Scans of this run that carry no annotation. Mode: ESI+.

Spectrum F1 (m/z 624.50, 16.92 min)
idx	MZ	Rel. Int.
1	616.173	1000
2	617.177	571
3	618.180	152
4	614.180	101
5	557.161	84
6	558.167	49
7	619.179	44
8	615.184	40
9	558.295	28
10	610.184	22
11	611.181	16
12	559.166	14
13	612.187	14
14	555.162	12
15	606.288	12
16	355.069	11
17	542.316	11

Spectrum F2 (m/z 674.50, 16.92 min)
idx	MZ	Rel. Int.
1	616.174	1000
2	617.179	636
3	654.130	206
4	618.180	115
5	655.137	76
6	614.181	70
7	610.144	70
8	672.140	49
9	638.158	45
10	639.150	31
11	615.180	29
12	611.142	26
13	661.164	25
14	557.161	24
15	558.288	22
16	619.172	21
17	652.129	18
18	582.285	18

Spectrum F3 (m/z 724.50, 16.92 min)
idx	MZ	Rel. Int.
1	655.139	1000
2	616.174	850
3	701.147	590
4	656.134	529
5	558.299	394
6	617.174	394
7	702.143	371
8	611.147	361
9	654.129	325
10	673.147	241
11	722.123	223
12	184.074	203
13	612.145	158
14	703.571	157
15	700.136	154
16	610.147	148
17	692.095	136
18	582.294	126

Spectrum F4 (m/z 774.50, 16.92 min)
idx	MZ	Rel. Int.
1	616.181	1000
2	558.297	469
3	617.186	412
4	760.227	179
5	582.309	169
6	751.467	166
7	559.305	153
8	767.463	141
9	770.520	138
10	760.075	134
11	758.215	131
12	759.218	113
13	618.171	106
14	768.342	103
15	769.513	96
16	762.207	96
17	583.294	92
18	761.385	90

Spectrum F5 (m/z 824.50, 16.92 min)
idx	MZ	Rel. Int.
1	616.175	1000
2	558.294	796
3	617.180	253
4	654.127	246
5	582.289	177
6	766.027	161
7	542.329	153
8	818.604	152
9	560.301	147
10	776.055	144
11	559.302	141
12	618.181	129
13	583.293	125
14	768.018	123
15	655.136	114
16	816.474	112
17	812.533	112
18	566.338	111

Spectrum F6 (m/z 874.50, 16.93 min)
idx	MZ	Rel. Int.
1	616.175	1000
2	558.294	620
3	617.176	347
4	582.295	346
5	559.299	297
6	542.320	251
7	618.177	148
8	520.324	128
9	857.620	114
10	850.622	113
11	614.185	113
12	766.019	112
13	499.227	111
14	566.315	109
15	577.515	97
16	864.029	92
17	856.066	91
18	865.974	91

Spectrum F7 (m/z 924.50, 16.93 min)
idx	MZ	Rel. Int.
1	616.177	1000
2	558.294	744
3	617.176	399
4	582.294	250
5	559.300	223
6	908.516	205
7	542.314	141
8	913.456	133
9	583.298	131
10	914.476	117
11	618.172	109
12	654.124	108
13	921.988	98
14	915.982	92
15	910.519	91
16	544.332	85
17	909.505	82
18	915.498	78

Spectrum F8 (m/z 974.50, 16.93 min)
idx	MZ	Rel. Int.
1	558.295	1000
2	616.179	849
3	582.296	440
4	617.179	387
5	966.347	245
6	559.306	236
7	542.328	235
8	654.136	209
9	964.320	203
10	583.299	181
11	970.390	160
12	499.234	152
13	560.309	148
14	965.363	147
15	967.351	139
16	618.187	129
17	566.330	126
18	655.141	122

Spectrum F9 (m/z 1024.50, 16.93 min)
idx	MZ	Rel. Int.
1	616.175	1000
2	558.296	723
3	617.177	357
4	582.290	267
5	520.333	244
6	542.324	154
7	559.309	145
8	544.335	135
9	583.306	131
10	1020.610	124
11	614.173	119
12	1010.513	103
13	560.294	83
14	654.130	81
15	1022.670	81
16	1008.408	81
17	1006.470	74
18	566.321	73

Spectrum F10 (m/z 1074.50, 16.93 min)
idx	MZ	Rel. Int.
1	1063.660	1000
2	558.292	835
3	1064.674	774
4	616.181	743
5	617.174	340
6	1061.652	317
7	1065.677	288
8	582.300	271
9	559.290	266
10	1062.657	214
11	560.292	171
12	520.341	150
13	542.320	136
14	1060.409	125
15	583.297	117
16	618.174	101
17	1065.434	89
18	1070.511	85

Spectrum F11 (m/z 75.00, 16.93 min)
idx	MZ	Rel. Int.
1	59.048	1000
2	69.044	150
3	61.030	117
4	53.002	112
5	72.081	64
6	51.022	63
7	70.063	59
8	58.067	45
9	60.079	41
10	56.053	36
11	57.061	33
12	58.874	31
13	55.053	29
14	53.037	29
15	60.054	24
16	73.066	22
17	67.053	22
18	65.037	21

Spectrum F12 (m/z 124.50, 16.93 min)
idx	MZ	Rel. Int.
1	118.086	1000
2	58.065	529
3	59.049	211
4	122.095	179
5	59.072	157
6	65.038	133
7	72.081	126
8	119.087	101
9	73.063	100
10	109.010	96
11	114.090	85
12	77.036	78
13	115.086	76
14	91.053	73
15	121.029	69
16	108.082	65
17	107.070	62
18	110.046	59

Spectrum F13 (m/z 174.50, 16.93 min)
idx	MZ	Rel. Int.
1	149.022	1000
2	158.153	900
3	135.044	569
4	91.054	291
5	105.069	289
6	162.113	289
7	135.100	283
8	170.097	264
9	59.048	208
10	172.107	206
11	161.096	206
12	102.090	202
13	73.065	184
14	163.128	182
15	145.101	178
16	93.069	177
17	89.060	173
18	157.089	161

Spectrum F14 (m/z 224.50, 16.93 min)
idx	MZ	Rel. Int.
1	205.161	1000
2	149.024	827
3	159.066	489
4	219.178	417
5	217.107	323
6	165.059	319
7	220.183	288
8	93.072	253
9	163.080	238
10	95.087	231
11	206.161	221
12	177.056	214
13	147.118	210
14	222.117	196
15	209.157	195
16	91.056	192
17	69.072	186
18	121.032	177

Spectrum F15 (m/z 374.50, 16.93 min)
idx	MZ	Rel. Int.
1	365.289	1000
2	367.155	658
3	351.184	523
4	149.024	480
5	173.151	274
6	59.049	272
7	366.290	214
8	357.277	203
9	372.306	196
10	355.069	181
11	355.218	164
12	175.133	147
13	333.208	131
14	371.098	128
15	356.084	125
16	368.165	124
17	371.243	124
18	319.234	122

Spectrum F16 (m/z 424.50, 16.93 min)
idx	MZ	Rel. Int.
1	357.281	1000
2	355.264	882
3	408.313	770
4	403.245	762
5	337.255	434
6	373.281	429
7	409.314	305
8	410.325	259
9	422.331	240
10	405.250	238
11	415.260	211
12	356.264	182
13	421.316	180
14	358.279	171
15	413.277	165
16	133.092	153
17	404.255	153
18	401.224	152

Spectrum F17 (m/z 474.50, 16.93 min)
idx	MZ	Rel. Int.
1	466.327	1000
2	465.337	1000
3	341.017	954
4	445.122	930
5	468.343	705
6	157.123	703
7	337.275	642
8	429.093	584
9	461.308	570
10	184.075	460
11	460.280	410
12	453.210	378
13	446.117	376
14	457.252	337
15	215.164	320
16	343.016	311
17	464.368	287
18	447.120	284

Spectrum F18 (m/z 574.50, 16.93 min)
idx	MZ	Rel. Int.
1	558.293	1000
2	559.296	485
3	499.221	357
4	560.295	256
5	568.337	218
6	104.106	214
7	566.320	181
8	523.221	159
9	500.225	113
10	569.337	113
11	567.323	106
12	561.299	91
13	520.335	78
14	507.246	74
15	184.073	53
16	501.223	52
17	524.225	48
18	570.337	31

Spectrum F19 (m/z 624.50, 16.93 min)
idx	MZ	Rel. Int.
1	616.176	1000
2	617.182	568
3	618.186	208
4	614.184	86
5	557.161	79
6	558.166	55
7	619.178	37
8	615.190	36
9	558.297	26
10	610.178	20
11	355.072	13
12	611.187	12
13	559.165	12
14	555.161	12

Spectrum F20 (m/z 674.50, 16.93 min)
idx	MZ	Rel. Int.
1	616.179	1000
2	617.184	407
3	654.136	201
4	618.187	124
5	655.142	79
6	610.147	66
7	614.188	57
8	638.165	52
9	672.149	51
10	615.187	29
11	611.151	29
12	661.180	27
13	557.170	27
14	652.146	22
15	639.171	22
16	558.295	22
17	619.176	20
18	582.296	18

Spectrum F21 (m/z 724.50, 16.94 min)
idx	MZ	Rel. Int.
1	655.135	1000
2	701.144	559
3	616.178	550
4	656.136	499
5	702.141	323
6	611.148	284
7	617.179	263
8	654.130	260
9	558.300	197
10	673.149	196
11	692.078	155
12	612.140	152
13	184.073	151
14	722.119	148
15	703.577	141
16	582.294	121
17	676.114	98
18	657.138	91

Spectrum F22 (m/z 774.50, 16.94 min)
idx	MZ	Rel. Int.
1	616.178	1000
2	558.301	494
3	617.182	377
4	758.215	210
5	582.298	191
6	559.299	179
7	767.472	178
8	751.476	160
9	618.187	130
10	771.371	128
11	760.089	105
12	751.057	99
13	752.468	94
14	750.053	91
15	760.231	89
16	754.438	88
17	759.221	86
18	755.409	86

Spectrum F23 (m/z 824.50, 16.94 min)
idx	MZ	Rel. Int.
1	616.172	1000
2	558.292	570
3	617.180	399
4	582.295	259
5	766.009	253
6	654.144	231
7	776.064	170
8	559.296	165
9	817.442	156
10	808.492	149
11	814.565	142
12	810.503	139
13	820.500	137
14	542.320	134
15	767.017	121
16	614.186	112
17	751.046	107
18	499.230	106

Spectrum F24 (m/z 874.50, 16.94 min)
idx	MZ	Rel. Int.
1	616.177	1000
2	558.295	977
3	617.180	555
4	582.291	420
5	542.318	305
6	559.299	285
7	543.319	202
8	618.192	137
9	862.611	131
10	499.224	122
11	856.482	112
12	583.296	111
13	579.527	107
14	577.517	107
15	604.486	104
16	566.319	103
17	858.025	87
18	614.174	86

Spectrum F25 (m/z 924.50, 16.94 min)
idx	MZ	Rel. Int.
1	616.175	1000
2	558.294	656
3	617.175	410
4	582.295	319
5	559.301	232
6	908.494	151
7	542.314	137
8	583.301	128
9	560.295	125
10	523.212	110
11	920.319	102
12	903.418	99
13	614.182	94
14	618.183	92
15	921.995	85
16	907.488	84
17	911.514	82
18	794.329	76

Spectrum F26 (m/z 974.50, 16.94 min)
idx	MZ	Rel. Int.
1	558.296	1000
2	616.175	792
3	582.296	406
4	559.297	353
5	617.188	255
6	964.315	230
7	542.327	221
8	965.324	188
9	520.342	133
10	560.303	128
11	583.293	125
12	654.136	123
13	966.372	123
14	750.044	121
15	499.225	116
16	566.323	109
17	614.184	107
18	951.480	106

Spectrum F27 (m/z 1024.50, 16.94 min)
idx	MZ	Rel. Int.
1	616.179	1000
2	558.298	586
3	617.188	468
4	582.297	283
5	559.301	202
6	520.347	176
7	542.322	128
8	544.342	128
9	566.324	107
10	1022.643	105
11	1003.302	94
12	1008.334	91
13	614.175	91
14	1021.410	91
15	583.306	88
16	1019.431	77
17	1018.432	74
18	1006.339	69

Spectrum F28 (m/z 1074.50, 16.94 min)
idx	MZ	Rel. Int.
1	1063.665	1000
2	558.296	819
3	1064.673	638
4	616.179	576
5	582.291	438
6	559.297	294
7	1061.654	293
8	1062.646	229
9	617.174	225
10	544.335	161
11	1065.673	154
12	1064.495	131
13	1061.868	112
14	1060.585	109
15	1068.587	105
16	1071.342	105
17	560.302	98
18	583.309	98

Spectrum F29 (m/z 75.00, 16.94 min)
idx	MZ	Rel. Int.
1	59.049	1000
2	69.044	338
3	61.030	215
4	60.045	129
5	70.064	120
6	72.081	112
7	53.002	105
8	55.054	99
9	73.062	65
10	60.081	60
11	72.043	28
12	56.049	25
13	53.042	24
14	58.063	21
15	50.016	19
16	62.016	17
17	51.023	16

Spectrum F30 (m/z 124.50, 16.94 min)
idx	MZ	Rel. Int.
1	118.086	1000
2	58.066	840
3	59.049	329
4	65.039	246
5	73.064	198
6	121.031	185
7	59.073	172
8	122.095	154
9	91.056	140
10	115.059	131
11	79.056	108
12	72.081	103
13	114.091	103
14	93.063	103
15	121.069	101
16	77.039	91
17	108.081	82
18	107.070	81

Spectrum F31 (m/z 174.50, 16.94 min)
idx	MZ	Rel. Int.
1	158.156	1000
2	149.024	457
3	73.067	369
4	107.051	334
5	135.045	310
6	162.116	303
7	105.072	289
8	133.068	248
9	121.029	226
10	77.041	201
11	170.096	189
12	65.039	189
13	91.056	183
14	135.106	174
15	84.960	168
16	128.061	152
17	79.057	150
18	102.094	147

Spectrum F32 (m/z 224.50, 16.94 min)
idx	MZ	Rel. Int.
1	149.024	1000
2	205.160	776
3	222.113	312
4	165.059	307
5	159.066	298
6	220.184	251
7	207.162	233
8	177.055	231
9	206.166	201
10	214.091	199
11	217.110	190
12	77.038	171
13	129.067	163
14	131.087	156
15	212.204	149
16	95.084	147
17	93.070	139
18	158.029	139

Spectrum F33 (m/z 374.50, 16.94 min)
idx	MZ	Rel. Int.
1	365.288	1000
2	351.179	591
3	149.024	570
4	367.154	562
5	173.154	375
6	355.070	362
7	366.291	312
8	372.312	312
9	59.049	278
10	354.286	244
11	355.273	244
12	356.066	228
13	175.135	216
14	325.249	205
15	267.001	201
16	293.209	176
17	103.075	170
18	73.048	163

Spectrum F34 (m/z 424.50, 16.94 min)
idx	MZ	Rel. Int.
1	355.263	1000
2	357.278	932
3	403.245	840
4	408.307	827
5	373.275	423
6	422.330	323
7	410.314	317
8	409.314	294
9	337.255	270
10	358.283	265
11	404.244	234
12	419.230	225
13	356.265	220
14	369.274	214
15	415.273	206
16	414.301	189
17	375.286	165
18	339.268	160

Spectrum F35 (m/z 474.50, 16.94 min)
idx	MZ	Rel. Int.
1	465.340	1000
2	341.021	960
3	445.119	736
4	468.348	727
5	429.092	539
6	446.129	434
7	466.306	393
8	337.276	373
9	157.124	370
10	460.295	362
11	147.068	356
12	469.362	348
13	221.086	341
14	184.075	335
15	466.349	309
16	461.311	268
17	447.123	264
18	430.097	263

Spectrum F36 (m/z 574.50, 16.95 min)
idx	MZ	Rel. Int.
1	558.294	1000
2	559.300	506
3	499.224	384
4	560.297	242
5	104.106	210
6	568.338	192
7	523.222	186
8	566.322	180
9	500.226	123
10	567.322	99
11	507.252	84
12	569.336	79
13	561.295	73
14	501.225	70
15	520.343	68
16	524.220	61
17	184.075	59
18	508.257	31

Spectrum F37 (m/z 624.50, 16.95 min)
idx	MZ	Rel. Int.
1	616.177	1000
2	617.182	771
3	618.185	209
4	614.184	95
5	557.165	83
6	558.167	49
7	619.181	46
8	615.191	44
9	558.296	27
10	610.188	21
11	355.072	15
12	559.172	14
13	555.165	13
14	606.298	13
15	611.184	13

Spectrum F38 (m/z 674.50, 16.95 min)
idx	MZ	Rel. Int.
1	616.178	1000
2	617.183	494
3	654.134	262
4	618.185	126
5	610.142	89
6	655.138	86
7	614.188	79
8	672.145	66
9	638.163	64
10	611.144	40
11	615.180	32
12	619.179	31
13	557.165	28
14	661.179	27
15	652.137	26
16	582.295	24
17	639.166	23
18	656.160	22

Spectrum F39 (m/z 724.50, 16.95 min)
idx	MZ	Rel. Int.
1	655.139	1000
2	616.175	498
3	701.138	480
4	656.138	412
5	611.143	335
6	617.183	258
7	654.133	234
8	702.139	226
9	558.295	218
10	673.140	216
11	722.115	191
12	184.074	171
13	703.572	161
14	612.149	135
15	707.435	121
16	657.142	120
17	676.114	113
18	582.299	113

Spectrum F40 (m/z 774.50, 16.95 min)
idx	MZ	Rel. Int.
1	616.173	1000
2	558.291	588
3	617.175	480
4	582.296	196
5	769.525	170
6	767.465	164
7	760.222	163
8	750.061	162
9	768.494	161
10	758.217	160
11	753.471	143
12	759.226	128
13	760.077	128
14	559.291	116
15	752.055	114
16	618.193	110
17	763.490	109
18	751.449	102

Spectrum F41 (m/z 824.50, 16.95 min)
idx	MZ	Rel. Int.
1	616.174	1000
2	558.289	714
3	617.182	337
4	582.298	270
5	654.132	263
6	559.302	250
7	766.009	236
8	808.505	173
9	750.055	167
10	810.507	166
11	816.454	151
12	768.030	150
13	818.524	138
14	809.476	138
15	767.032	123
16	618.172	121
17	817.383	120
18	815.532	120

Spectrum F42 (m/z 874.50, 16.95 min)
idx	MZ	Rel. Int.
1	616.177	1000
2	558.296	805
3	617.185	486
4	582.298	395
5	542.325	371
6	559.294	299
7	853.412	181
8	543.327	153
9	864.508	143
10	583.304	128
11	868.542	125
12	618.191	122
13	614.182	103
14	856.564	98
15	859.519	98
16	866.854	98
17	499.216	83
18	560.296	83

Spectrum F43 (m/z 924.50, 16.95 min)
idx	MZ	Rel. Int.
1	558.296	1000
2	616.180	986
3	582.298	442
4	617.181	417
5	559.303	263
6	909.248	160
7	654.155	144
8	908.489	142
9	912.341	138
10	560.305	136
11	766.020	130
12	906.301	130
13	542.331	119
14	915.480	112
15	913.488	112
16	499.229	105
17	768.012	102
18	918.888	100

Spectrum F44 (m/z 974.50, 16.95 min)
idx	MZ	Rel. Int.
1	616.176	1000
2	558.295	946
3	617.176	483
4	582.298	446
5	964.342	316
6	559.304	291
7	960.274	224
8	654.133	214
9	968.379	189
10	583.285	188
11	965.316	184
12	542.320	153
13	560.298	151
14	953.358	140
15	499.223	129
16	766.020	126
17	966.322	118
18	960.147	113

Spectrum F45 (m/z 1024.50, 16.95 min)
idx	MZ	Rel. Int.
1	616.175	1000
2	558.295	788
3	582.286	325
4	617.171	322
5	559.302	176
6	583.289	156
7	520.332	151
8	542.310	141
9	560.295	128
10	618.185	124
11	1019.471	109
12	1008.337	108
13	1009.499	104
14	1011.500	104
15	654.143	102
16	566.313	101
17	1020.775	100
18	1013.463	100

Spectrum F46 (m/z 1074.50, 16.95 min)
idx	MZ	Rel. Int.
1	1063.674	1000
2	558.292	851
3	616.172	685
4	1064.667	597
5	582.289	425
6	1061.644	387
7	617.180	344
8	1062.665	338
9	1065.670	223
10	559.301	220
11	544.342	143
12	1068.352	138
13	1056.660	132
14	566.319	130
15	542.321	127
16	1067.578	125
17	1051.867	123
18	1071.444	115

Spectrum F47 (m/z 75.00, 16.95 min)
idx	MZ	Rel. Int.
1	59.049	1000
2	69.043	308
3	53.002	110
4	53.037	110
5	60.081	81
6	61.032	81
7	58.065	77
8	70.062	48
9	60.045	41
10	72.081	35
11	63.025	33
12	55.056	31
13	70.045	26
14	51.019	19
15	73.064	18
16	58.028	16
17	72.045	13

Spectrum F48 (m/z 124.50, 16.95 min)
idx	MZ	Rel. Int.
1	118.088	1000
2	58.066	365
3	59.050	297
4	73.065	214
5	59.073	135
6	72.081	127
7	122.098	110
8	119.093	95
9	109.079	95
10	114.092	86
11	93.059	86
12	65.039	85
13	121.029	80
14	108.083	78
15	120.083	69
16	91.055	64
17	100.077	54
18	121.105	50

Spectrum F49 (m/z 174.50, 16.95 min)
idx	MZ	Rel. Int.
1	158.154	1000
2	149.024	652
3	135.044	605
4	162.115	432
5	133.066	367
6	105.068	327
7	163.038	300
8	135.100	290
9	172.109	246
10	121.033	236
11	143.074	231
12	118.087	227
13	136.048	218
14	163.123	212
15	73.066	208
16	149.116	185
17	102.091	182
18	106.072	171

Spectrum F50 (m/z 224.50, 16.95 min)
idx	MZ	Rel. Int.
1	149.022	1000
2	205.158	962
3	220.182	422
4	93.068	329
5	159.063	317
6	165.054	297
7	91.054	297
8	217.103	291
9	95.086	257
10	206.158	237
11	77.039	237
12	146.103	218
13	219.174	208
14	69.070	198
15	207.033	195
16	207.162	195
17	73.065	188
18	213.153	186

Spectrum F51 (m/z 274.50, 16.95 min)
idx	MZ	Rel. Int.
1	149.023	1000
2	150.027	111
3	256.301	103
4	270.316	74
5	205.088	53
6	121.027	41
7	57.068	40
8	201.043	28
9	257.301	24
10	268.183	24
11	95.084	22
12	269.150	22
13	251.201	22
14	271.321	20
15	161.095	20
16	247.223	17
17	193.092	16
18	151.026	15

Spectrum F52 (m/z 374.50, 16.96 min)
idx	MZ	Rel. Int.
1	365.290	1000
2	351.196	566
3	367.158	546
4	149.025	522
5	354.289	406
6	59.050	292
7	357.287	280
8	366.295	273
9	103.076	258
10	372.306	257
11	175.137	225
12	293.214	202
13	355.226	173
14	173.156	172
15	355.071	160
16	337.248	155
17	368.151	150
18	199.924	148

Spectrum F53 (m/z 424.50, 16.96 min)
idx	MZ	Rel. Int.
1	357.274	1000
2	408.306	825
3	403.243	813
4	355.262	808
5	373.272	589
6	422.324	466
7	406.276	349
8	337.248	303
9	409.305	277
10	356.264	239
11	112.895	226
12	413.254	216
13	414.303	205
14	358.275	186
15	341.016	176
16	404.316	168
17	185.113	163
18	374.276	163

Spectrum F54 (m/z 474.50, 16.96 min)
idx	MZ	Rel. Int.
1	466.312	1000
2	341.020	833
3	429.086	724
4	468.345	721
5	445.120	715
6	465.344	705
7	430.087	397
8	184.072	340
9	337.276	335
10	453.223	322
11	446.120	315
12	447.122	299
13	469.352	297
14	460.286	283
15	461.312	273
16	463.329	238
17	471.283	234
18	342.015	232

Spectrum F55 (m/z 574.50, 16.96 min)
idx	MZ	Rel. Int.
1	558.296	1000
2	559.299	411
3	499.224	302
4	568.340	200
5	560.298	193
6	523.225	161
7	566.323	157
8	104.106	153
9	500.227	100
10	567.325	88
11	569.349	75
12	507.249	75
13	561.296	67
14	520.342	66
15	501.224	58
16	184.073	53
17	524.227	44
18	466.298	42

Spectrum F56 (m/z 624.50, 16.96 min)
idx	MZ	Rel. Int.
1	616.177	1000
2	617.181	465
3	618.184	154
4	614.182	87
5	557.166	68
6	615.185	43
7	558.172	39
8	619.180	33
9	610.184	27
10	558.297	24
11	611.184	18
12	612.186	15
13	355.073	14
14	555.165	12
15	606.290	11
16	559.294	10

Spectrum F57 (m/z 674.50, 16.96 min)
idx	MZ	Rel. Int.
1	616.179	1000
2	617.184	388
3	654.135	184
4	618.183	107
5	610.146	71
6	655.142	66
7	614.185	61
8	672.146	47
9	638.162	44
10	615.183	29
11	619.186	26
12	611.151	26
13	558.293	25
14	661.180	24
15	557.169	23
16	639.159	22
17	652.141	20
18	661.284	20

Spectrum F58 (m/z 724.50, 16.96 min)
idx	MZ	Rel. Int.
1	655.139	1000
2	701.142	668
3	616.178	637
4	656.136	411
5	611.147	332
6	617.180	280
7	702.140	258
8	673.139	242
9	654.135	230
10	558.296	230
11	703.576	200
12	612.151	180
13	184.073	166
14	707.435	156
15	657.140	146
16	692.091	135
17	676.117	132
18	582.296	127

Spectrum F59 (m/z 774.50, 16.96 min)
idx	MZ	Rel. Int.
1	616.177	1000
2	558.291	405
3	617.181	319
4	759.231	191
5	751.467	155
6	760.072	148
7	768.462	130
8	758.205	124
9	582.302	122
10	760.229	121
11	618.184	119
12	559.300	111
13	752.477	110
14	755.471	107
15	766.486	106
16	771.523	100
17	767.320	97
18	767.463	91

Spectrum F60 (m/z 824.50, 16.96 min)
idx	MZ	Rel. Int.
1	616.178	1000
2	558.293	763
3	617.174	469
4	582.297	285
5	559.302	240
6	654.128	219
7	766.024	208
8	818.572	197
9	816.476	179
10	810.501	166
11	499.219	147
12	776.039	141
13	813.338	139
14	808.508	135
15	817.493	127
16	777.076	124
17	560.290	123
18	752.052	117

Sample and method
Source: Homo sapiens
Instrument: TripleTOF 5600+
Run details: material: serum; clinical group: NASH with hepatocellular carcinoma; method: SWATH positive mode
Project: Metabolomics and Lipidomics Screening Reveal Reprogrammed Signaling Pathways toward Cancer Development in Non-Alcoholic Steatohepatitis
